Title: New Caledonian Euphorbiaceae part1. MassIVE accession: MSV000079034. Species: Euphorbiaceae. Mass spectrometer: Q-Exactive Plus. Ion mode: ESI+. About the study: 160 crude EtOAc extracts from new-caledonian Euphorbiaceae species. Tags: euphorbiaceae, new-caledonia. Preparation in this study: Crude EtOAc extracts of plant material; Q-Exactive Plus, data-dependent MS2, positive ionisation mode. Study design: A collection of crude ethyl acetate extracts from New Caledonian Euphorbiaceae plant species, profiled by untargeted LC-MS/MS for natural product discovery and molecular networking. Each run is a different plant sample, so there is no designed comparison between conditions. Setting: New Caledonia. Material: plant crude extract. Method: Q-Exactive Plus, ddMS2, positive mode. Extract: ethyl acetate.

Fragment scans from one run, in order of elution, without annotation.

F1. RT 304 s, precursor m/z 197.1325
≤ 10 % | 55.055 / 81.034 / 105.070 / 141.070 / 143.086 / 157.101 / 167.085 / 170.104 / 183.112
> 10 % | 155.085 / 156.093 / 169.101 / 182.109 / 197.132

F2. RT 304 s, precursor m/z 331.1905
> 10 % | 81.034 / 95.049 / 105.070 / 121.065 / 123.081 / 135.080 / 225.164 / 241.159 / 267.174 / 285.185 / 286.188 / 287.164 / 288.167 / 331.190

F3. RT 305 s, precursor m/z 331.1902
> 10 % | 81.034 / 95.050 / 121.065 / 135.080 / 163.112 / 187.111 / 239.180 / 241.159 / 243.174 / 267.174 / 285.185 / 287.164 / 313.180 / 331.190

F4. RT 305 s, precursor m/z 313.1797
≤ 10 % | 81.034 / 95.049 / 107.086 / 119.086 / 159.117 / 173.132 / 211.112
> 10 % | 105.070 / 199.148 / 227.143 / 245.153 / 267.174 / 268.177 / 313.179

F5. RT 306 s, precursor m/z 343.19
> 10 % | 79.055 / 105.070 / 107.049 / 121.065 / 133.065 / 135.080 / 139.075 / 151.075 / 159.080 / 161.096 / 265.158 / 293.153 / 311.164 / 343.189

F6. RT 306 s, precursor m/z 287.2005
> 10 % | 81.070 / 93.070 / 95.086 / 105.070 / 107.086 / 109.101 / 121.101 / 131.086 / 133.101 / 135.117 / 145.101 / 147.117 / 149.132 / 185.133

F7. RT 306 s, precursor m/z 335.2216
> 10 % | 81.070 / 93.070 / 95.086 / 101.023 / 107.086 / 109.101 / 119.086 / 121.101 / 123.081 / 135.117 / 149.132 / 155.071 / 159.117 / 169.086

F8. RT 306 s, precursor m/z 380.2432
> 10 % | 95.086 / 105.070 / 107.086 / 119.086 / 121.101 / 131.085 / 145.101 / 147.117 / 159.117 / 173.133 / 239.179 / 259.169 / 267.174 / 285.185

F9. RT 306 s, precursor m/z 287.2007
> 10 % | 81.070 / 93.070 / 95.086 / 105.070 / 107.086 / 109.101 / 119.086 / 121.101 / 133.101 / 135.117 / 145.101 / 147.117 / 149.132 / 185.132

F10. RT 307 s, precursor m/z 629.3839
> 10 % | 81.034 / 95.050 / 95.086 / 105.070 / 107.086 / 119.086 / 145.101 / 171.117 / 173.132 / 175.148 / 183.117 / 221.153 / 269.190 / 611.372

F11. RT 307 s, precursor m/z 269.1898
> 10 % | 81.034 / 95.086 / 105.070 / 107.086 / 119.086 / 133.101 / 145.101 / 157.101 / 185.132 / 195.117 / 209.132 / 225.163 / 251.179 / 269.190

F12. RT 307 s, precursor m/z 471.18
≤ 10 % | 115.964 / 219.031 / 247.026 / 255.067 / 259.061 / 283.099 / 298.117 / 327.125
> 10 % | 245.047 / 246.051 / 263.058 / 269.083 / 297.114 / 299.130

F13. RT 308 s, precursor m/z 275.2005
≤ 10 % | 95.086 / 105.070 / 107.086 / 119.086 / 121.101 / 133.101 / 145.101 / 147.117 / 187.148
> 10 % | 159.117 / 173.132 / 229.195 / 230.198 / 275.200

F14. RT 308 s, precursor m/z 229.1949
≤ 10 % | 95.086 / 105.070 / 119.086 / 121.101 / 133.101 / 146.104 / 147.117 / 187.148
> 10 % | 131.085 / 145.101 / 159.117 / 173.132 / 174.136 / 229.195

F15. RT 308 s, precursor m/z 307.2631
> 10 % | 69.070 / 81.070 / 83.086 / 85.065 / 95.086 / 99.081 / 109.101 / 121.101 / 123.117 / 135.117 / 147.117 / 149.132 / 161.132 / 163.148

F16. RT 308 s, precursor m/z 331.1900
> 10 % | 81.034 / 93.070 / 95.049 / 95.086 / 105.070 / 107.086 / 119.086 / 121.065 / 175.148 / 267.173 / 285.185 / 287.164 / 313.179 / 331.189

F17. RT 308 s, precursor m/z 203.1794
> 10 % | 69.070 / 81.070 / 93.070 / 95.086 / 105.070 / 107.086 / 109.101 / 119.086 / 121.101 / 133.101 / 147.117 / 161.132 / 175.148 / 203.179

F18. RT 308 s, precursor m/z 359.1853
> 10 % | 79.055 / 81.034 / 95.013 / 121.065 / 139.075 / 143.085 / 145.101 / 159.117 / 171.117 / 187.111 / 199.112 / 233.116 / 281.152 / 359.184

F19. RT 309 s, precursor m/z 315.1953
> 10 % | 81.034 / 93.070 / 95.050 / 95.086 / 105.070 / 107.086 / 109.102 / 119.086 / 121.102 / 135.081 / 175.148 / 269.190 / 297.185 / 315.195

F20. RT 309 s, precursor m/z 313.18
> 10 % | 79.055 / 81.034 / 95.050 / 105.070 / 107.049 / 121.065 / 139.075 / 147.080 / 199.148 / 253.159 / 267.174 / 268.178 / 281.154 / 313.180

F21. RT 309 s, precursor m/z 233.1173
≤ 10 % | 163.075
> 10 % | 105.070 / 117.070 / 119.086 / 131.086 / 143.086 / 145.101 / 159.117 / 160.120 / 169.101 / 187.112 / 205.122 / 215.107 / 233.117

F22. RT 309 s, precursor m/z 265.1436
≤ 10 % | 95.086 / 119.086 / 125.060 / 205.122
> 10 % | 139.075 / 145.101 / 159.117 / 187.112 / 188.115 / 215.107 / 219.138 / 233.117 / 234.121 / 251.128

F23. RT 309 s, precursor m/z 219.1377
> 10 % | 79.055 / 93.034 / 95.086 / 107.049 / 117.070 / 119.086 / 125.060 / 131.085 / 139.075 / 145.101 / 159.117 / 187.111 / 188.115 / 219.138

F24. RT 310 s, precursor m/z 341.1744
> 10 % | 79.055 / 81.034 / 107.049 / 119.086 / 121.028 / 121.065 / 147.080 / 187.111 / 253.122 / 253.158 / 263.143 / 281.153 / 291.138 / 309.148

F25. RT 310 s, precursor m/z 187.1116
≤ 10 % | 159.081 / 160.120 / 172.088
> 10 % | 105.070 / 117.070 / 119.086 / 131.085 / 143.085 / 144.093 / 145.065 / 145.101 / 159.117 / 169.101 / 187.111

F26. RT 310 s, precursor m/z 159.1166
≤ 10 % | 67.055 / 91.055 / 105.070 / 117.960 / 119.086 / 129.070 / 130.078 / 132.089 / 145.097 / 157.101
> 10 % | 117.070 / 131.085 / 144.093 / 159.117

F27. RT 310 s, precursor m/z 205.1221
≤ 10 % | 95.086 / 111.044 / 117.070 / 133.101 / 145.101 / 149.060 / 160.120
> 10 % | 105.070 / 119.085 / 125.060 / 131.085 / 159.117 / 187.111 / 205.122

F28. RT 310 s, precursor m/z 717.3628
≤ 10 % | 121.028 / 121.065 / 145.101 / 159.117 / 205.123 / 234.120 / 247.132 / 281.153
> 10 % | 139.075 / 187.111 / 215.106 / 219.138 / 233.117 / 251.127

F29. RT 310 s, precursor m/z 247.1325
> 10 % | 79.055 / 81.070 / 95.086 / 119.013 / 119.049 / 131.086 / 143.085 / 145.101 / 159.080 / 159.117 / 169.101 / 187.111 / 215.106 / 247.132

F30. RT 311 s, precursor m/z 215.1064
≤ 10 % | 91.055 / 129.070 / 144.093
> 10 % | 95.086 / 117.070 / 119.013 / 119.049 / 131.085 / 143.085 / 145.101 / 159.117 / 169.101 / 187.112 / 215.106
